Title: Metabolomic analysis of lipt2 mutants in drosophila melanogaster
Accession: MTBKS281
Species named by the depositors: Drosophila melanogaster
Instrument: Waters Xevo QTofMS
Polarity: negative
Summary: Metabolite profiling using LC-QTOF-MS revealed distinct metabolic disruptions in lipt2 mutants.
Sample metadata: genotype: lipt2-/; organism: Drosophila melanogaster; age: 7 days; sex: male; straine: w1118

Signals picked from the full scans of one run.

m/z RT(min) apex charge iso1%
116.975 5.52 2.2e1 - -
202.096 5.52 1.5e1 - -
96.972 5.52 6.1e0 - -
168.840 5.53 1.4e1 - -
100.936 5.53 1.1e1 - -
170.833 5.54 1.3e1 - -
122.932 5.54 2.0e0 - -
116.972 5.55 2.0e1 - -
200.096 5.55 1.4e1 - -
96.976 5.55 5.1e0 - -
101.021 5.55 5.1e0 - -
162.929 5.55 3.0e0 - -
128.959 5.56 1.9e1 - -
119.036 5.56 1.8e1 - -
103.039 5.56 7.7e0 - -
299.006 5.56 6.1e0 - -
92.928 5.57 1.3e1 - -
112.044 5.59 2.9e1 - -
118.971 5.59 1.0e1 - -
112.898 5.59 6.1e0 - -
134.941 5.60 1.6e1 - -
228.163 5.60 1.4e1 - -
322.952 5.61 3.0e0 - -
133.047 5.62 1.3e1 - -
238.991 5.63 7.6e0 - -
144.971 5.63 7.1e0 - -
174.106 5.63 5.1e0 - -
134.047 5.63 4.1e0 - -
294.159 5.63 4.1e0 - -
200.097 5.64 1.9e1 - -
199.811 5.64 5.1e0 - -
157.995 5.66 2.1e1 - -
94.925 5.66 1.0e1 - -
73.032 5.66 3.0e0 - -
130.946 5.68 1.2e1 - -
74.942 5.68 1.1e1 - -
172.834 5.68 1.0e1 - -
125.042 5.68 6.1e0 - -
172.829 5.69 1.2e1 - -
89.024 5.69 9.7e0 - -
188.974 5.69 5.1e0 - -
254.967 5.69 5.1e0 - -
314.969 5.69 3.0e0 - -
143.980 5.70 7.1e0 - -
336.967 5.70 5.1e0 - -
118.924 5.73 2.8e1 - -
117.020 5.73 2.2e1 - -
181.071 5.73 1.9e1 - -
128.961 5.73 1.7e1 - -
116.930 5.73 6.1e0 - -
142.021 5.74 1.5e1 - -
60.019 5.74 7.7e0 - -
103.004 5.76 2.3e1 - -
136.895 5.77 4.1e0 - -
158.556 5.78 4.1e0 - -
197.032 5.80 2.3e1 - -
217.052 5.80 2.0e1 - -
299.070 5.81 1.9e1 - -
112.986 5.81 1.7e1 - -
314.989 5.81 5.1e0 - -
128.010 5.81 3.1e0 - -
116.974 5.82 2.0e1 - -
87.011 5.82 1.3e1 - -
181.067 5.82 1.2e1 - -
144.973 5.82 1.2e1 - -
158.061 5.82 7.2e0 - -
120.926 5.82 6.1e0 - -
172.838 5.83 1.2e1 - -
202.092 5.84 1.8e1 - -
112.897 5.84 9.1e0 - -
78.921 5.84 3.0e0 - -
92.928 5.85 8.1e0 - -
197.810 5.85 7.1e0 - -
112.983 5.87 1.8e1 - -
218.004 5.87 5.1e0 - -
91.005 5.87 3.5e0 - -
299.000 5.89 5.1e0 - -
254.964 5.92 1.1e1 - -
349.951 5.92 2.0e0 - -
400.006 5.94 1.8e1 - -
197.807 5.95 1.3e1 - -
190.949 5.95 1.0e1 - -
136.891 5.95 3.6e0 - -
191.028 5.95 3.0e0 - -
134.944 5.96 1.7e1 - -
154.063 5.96 2.0e0 - -
228.161 5.97 1.2e1 - -
96.967 5.97 4.1e0 - -
230.904 5.97 2.9e0 - -
112.896 5.98 8.1e0 - -
301.051 5.98 2.0e0 - -
168.907 5.98 2.0e0 - -
61.018 5.99 3.0e0 - -
116.970 6.01 1.7e1 - -
202.988 6.01 1.6e1 - -
420.958 6.01 8.1e0 - -
238.993 6.01 7.1e0 - -
142.023 6.03 1.3e1 - -
60.017 6.03 8.3e0 - -
110.901 6.04 1.8e1 - -
202.984 6.04 1.6e1 - -
74.943 6.04 9.1e0 - -
200.097 6.05 2.2e1 - -
128.961 6.05 1.9e1 - -
192.959 6.05 8.1e0 - -
201.085 6.06 2.9e1 - -
102.957 6.06 1.0e1 - -
170.836 6.06 6.1e0 - -
87.011 6.08 9.1e0 - -
103.037 6.08 5.4e0 - -
104.957 6.08 4.1e0 - -
91.002 6.08 3.0e0 - -
181.072 6.09 1.8e1 - -
170.079 6.09 3.0e0 - -
228.163 6.11 1.4e1 - -
87.008 6.11 1.3e1 - -
168.842 6.12 6.7e0 - -
377.058 6.12 2.0e0 - -
108.903 6.13 2.8e1 - -
120.928 6.13 7.1e0 - -
116.926 6.13 6.1e0 - -
103.043 6.15 6.1e0 - -
254.977 6.15 4.1e0 - -
89.021 6.16 8.1e0 - -
115.007 6.16 2.0e0 - -
68.054 6.16 2.0e0 - -
92.930 6.17 1.1e1 - -
314.976 6.17 7.1e0 - -
218.006 6.19 7.1e0 - -
96.969 6.19 4.1e0 - -
202.985 6.20 2.3e1 - -
116.974 6.20 2.0e1 - -
100.936 6.20 1.2e1 - -
195.814 6.20 6.1e0 - -
118.928 6.22 2.7e1 - -
322.965 6.22 2.0e0 - -
89.025 6.23 1.5e1 - -
238.998 6.23 1.0e1 - -
112.987 6.24 1.3e1 - -
134.893 6.24 1.2e1 - -
99.046 6.25 1.2e1 - -
130.946 6.25 1.2e1 - -
94.926 6.25 7.1e0 - -
102.959 6.26 1.3e1 - -
195.807 6.29 9.1e0 - -
188.975 6.29 5.1e0 - -
227.974 6.29 4.1e0 - -
96.965 6.29 4.1e0 - -
92.926 6.30 8.1e0 - -
119.036 6.31 2.7e1 - -
128.959 6.31 2.0e1 - -
99.050 6.31 1.0e1 - -
118.971 6.31 8.1e0 - -
197.810 6.31 7.1e0 - -
168.833 6.32 7.1e0 - -
134.899 6.34 8.1e0 - -
200.099 6.36 2.3e1 - -
100.936 6.36 1.1e1 - -
99.010 6.36 4.1e0 - -
120.927 6.37 7.6e0 - -
738.036 6.38 2.3e1 - -
737.044 6.38 1.5e1 - -
702.067 6.39 7.1e0 - -
744.104 6.40 1.3e1 - -
720.057 6.40 1.0e1 1 30
74.942 6.40 8.1e0 - -
103.006 6.41 3.0e0 - -
197.033 6.43 1.2e1 - -
302.088 6.44 1.6e1 - -
181.067 6.44 1.4e1 - -
258.055 6.44 1.4e1 - -
236.076 6.44 1.1e1 - -
173.011 6.44 3.0e0 - -
294.021 6.45 1.4e1 - -
218.005 6.45 5.1e0 - -
87.046 6.46 1.8e1 - -
128.962 6.46 1.7e1 - -
134.947 6.46 1.5e1 - -
202.094 6.46 1.2e1 - -
156.102 6.46 4.1e0 - -
206.025 6.46 2.0e0 - -
74.940 6.47 6.1e0 - -
108.903 6.48 2.5e1 - -
234.066 6.48 2.3e1 - -
130.947 6.48 9.1e0 - -
101.020 6.48 7.4e0 - -
87.009 6.50 1.2e1 - -
304.045 6.50 7.1e0 - -
434.946 6.50 3.0e0 - -
74.029 6.51 6.1e0 - -
102.959 6.52 9.1e0 - -
99.041 6.52 6.9e0 - -
202.987 6.53 1.8e1 - -
155.000 6.53 3.0e0 - -
92.929 6.54 9.1e0 - -
112.986 6.55 1.4e1 - -
118.972 6.55 5.7e0 - -
132.861 6.55 2.0e0 - -
341.103 6.57 6.1e0 - -
105.022 6.57 3.0e0 - -
356.132 6.58 2.6e1 - -
122.027 6.58 1.9e1 - -
100.933 6.58 5.1e0 - -
159.381 6.58 2.0e0 - -
60.018 6.59 8.1e0 - -
99.048 6.59 8.1e0 - -
201.806 6.59 5.1e0 - -
89.024 6.60 2.1e1 - -
245.940 6.60 1.2e1 - -
93.033 6.60 1.1e1 - -
134.942 6.61 1.6e1 - -
114.059 6.61 5.1e0 - -
71.015 6.62 2.6e1 - -
135.719 6.62 4.2e0 - -
199.806 6.64 2.5e1 - -
289.018 6.64 8.1e0 - -
194.081 6.65 2.3e1 - -
72.996 6.65 7.2e0 - -
194.085 6.66 1.7e1 - -
147.064 6.66 7.1e0 - -
183.018 6.66 3.0e0 - -
209.022 6.67 7.1e0 - -
188.966 6.68 4.4e0 - -
144.064 6.71 3.0e0 - -
132.945 6.73 2.8e1 - -
157.994 6.73 2.5e1 - -
114.022 6.73 1.9e1 - -
144.973 6.73 1.0e1 - -
87.045 6.74 1.9e1 - -
240.963 6.74 7.2e0 - -
114.055 6.74 4.3e0 - -
123.032 6.75 8.5e0 - -
61.019 6.75 5.1e0 - -
69.037 6.76 1.4e1 - -
78.033 6.76 1.0e1 - -
157.997 6.78 2.5e1 - -
85.031 6.78 2.5e1 - -
169.017 6.78 1.8e1 - -
103.041 6.78 1.7e1 - -
102.030 6.78 3.0e0 - -
333.026 6.79 2.4e1 - -
229.028 6.79 8.1e0 - -
260.924 6.79 6.1e0 - -
206.990 6.79 6.1e0 - -
103.005 6.79 3.0e0 - -
125.041 6.81 9.1e0 - -
222.963 6.81 7.1e0 - -
186.987 6.81 6.1e0 - -
132.948 6.82 2.4e1 - -
302.952 6.82 3.0e0 - -
258.758 6.82 3.0e0 - -
105.021 6.83 3.0e0 - -
144.972 6.85 8.1e0 - -
114.018 6.87 1.6e1 - -
110.899 6.87 1.5e1 - -
116.003 6.87 2.0e0 - -
142.019 6.88 1.6e1 - -
101.026 6.88 1.4e1 - -
130.945 6.88 1.4e1 - -
117.014 6.88 1.1e1 - -
94.925 6.88 9.1e0 - -
120.929 6.88 8.1e0 - -
108.904 6.89 2.3e1 - -
102.955 6.89 1.1e1 - -
197.032 6.89 1.0e1 - -
134.016 6.89 7.0e0 - -
142.735 6.89 2.0e0 - -
202.985 6.90 2.4e1 - -
60.022 6.90 4.1e0 - -
178.941 6.90 2.0e0 - -
118.968 6.92 7.1e0 - -
171.066 6.92 5.1e0 - -
128.957 6.93 1.9e1 - -
74.943 6.95 1.1e1 - -
445.031 6.96 2.1e1 - -
179.051 6.96 3.0e0 - -
715.099 6.97 2.6e1 - -
181.070 6.97 1.9e1 - -
805.015 6.97 1.6e1 - -
504.060 6.97 7.1e0 - -
384.011 6.97 7.1e0 - -
131.037 6.99 2.8e1 - -
446.037 6.99 1.4e1 - -
414.052 6.99 1.1e1 - -
73.032 6.99 3.0e0 - -
162.841 6.99 2.0e0 - -
404.018 7.00 2.6e1 - -
202.096 7.01 1.3e1 - -
302.941 7.01 5.0e0 - -
88.041 7.01 2.0e0 - -
87.046 7.02 2.5e1 - -
495.916 7.02 6.1e0 - -
314.983 7.02 5.1e0 - -
61.019 7.02 3.0e0 - -
128.964 7.06 1.7e1 - -
158.087 7.06 2.0e0 - -
142.023 7.07 2.1e1 - -
202.987 7.07 1.9e1 - -
118.927 7.07 1.5e1 - -
94.924 7.07 8.7e0 - -
102.959 7.08 9.1e0 - -
112.036 7.08 8.1e0 - -
254.967 7.08 6.1e0 - -
134.943 7.09 1.6e1 - -
162.841 7.09 2.0e0 - -
119.035 7.10 2.4e1 - -
197.810 7.10 1.6e1 - -
87.009 7.10 1.3e1 - -
116.972 7.13 1.9e1 - -
100.934 7.13 1.0e1 - -
352.941 7.13 4.1e0 - -
108.905 7.14 2.6e1 - -
161.042 7.14 1.2e1 - -
117.018 7.14 1.1e1 - -
200.097 7.15 2.2e1 - -
101.025 7.16 9.1e0 - -
201.023 7.17 7.1e0 - -
202.988 7.18 1.3e1 - -
129.017 7.18 1.1e1 - -
156.101 7.18 3.0e0 - -
157.994 7.20 2.4e1 - -
88.045 7.22 1.3e1 - -
60.017 7.22 6.1e0 - -
203.050 7.22 4.3e0 - -
181.071 7.23 1.8e1 - -
130.945 7.23 1.2e1 - -
88.041 7.23 1.2e1 - -
89.028 7.23 1.1e1 - -
92.933 7.23 9.1e0 - -
85.028 7.23 3.0e0 - -
80.973 7.23 2.0e0 - -
110.900 7.24 1.8e1 - -
74.944 7.24 8.6e0 - -
186.077 7.25 1.9e1 - -
147.065 7.25 1.1e1 - -
120.926 7.25 6.1e0 - -
114.056 7.27 8.0e0 - -
60.020 7.27 7.1e0 - -
142.016 7.28 1.5e1 - -
99.047 7.28 1.1e1 - -
92.929 7.28 9.1e0 - -
302.955 7.28 4.1e0 - -
136.932 7.28 2.0e0 - -
116.972 7.29 1.8e1 - -
134.943 7.29 1.7e1 - -
89.022 7.29 1.3e1 - -
144.976 7.29 1.2e1 - -
104.950 7.29 4.1e0 - -
128.963 7.30 1.7e1 - -
202.097 7.30 1.5e1 - -
200.102 7.30 1.5e1 - -
188.967 7.30 5.1e0 - -
91.003 7.30 4.1e0 - -
170.842 7.31 7.1e0 - -
120.931 7.31 6.1e0 - -
80.973 7.31 2.0e0 - -
184.059 7.32 2.9e1 - -
87.009 7.32 9.1e0 - -
103.039 7.32 6.1e0 - -
133.017 7.34 2.1e1 - -
170.046 7.38 2.0e1 - -
262.032 7.38 4.1e0 - -
202.982 7.39 2.5e1 - -
242.922 7.39 7.1e0 - -
218.944 7.41 2.2e1 - -
134.890 7.41 1.3e1 - -
250.960 7.41 6.1e0 - -
60.020 7.41 6.1e0 - -
588.869 7.41 4.1e0 - -
73.030 7.42 1.8e1 - -
572.912 7.42 7.1e0 - -
102.961 7.42 6.1e0 - -
102.067 7.42 4.7e0 - -
314.024 7.42 4.1e0 - -
89.025 7.43 9.7e0 - -
99.006 7.43 8.5e0 - -
68.998 7.44 8.1e0 - -
171.066 7.45 1.6e1 - -
114.017 7.45 4.7e0 - -
156.100 7.48 7.1e0 - -
60.015 7.48 5.4e0 - -
231.000 7.48 2.0e0 - -
119.035 7.49 2.7e1 - -
142.021 7.49 1.8e1 - -
114.056 7.50 6.1e0 - -
128.960 7.51 2.2e1 - -
105.017 7.51 5.1e0 - -
172.829 7.51 3.0e0 - -
202.987 7.52 2.0e1 - -
108.901 7.52 1.9e1 - -
171.061 7.52 1.7e1 - -
129.059 7.52 3.0e0 - -
74.938 7.53 7.1e0 - -
181.072 7.55 1.8e1 - -
186.078 7.55 1.8e1 - -
188.095 7.55 8.3e0 - -
184.058 7.56 2.0e1 - -
150.981 7.56 1.7e1 - -
161.076 7.56 1.1e1 - -
192.953 7.56 3.0e0 - -
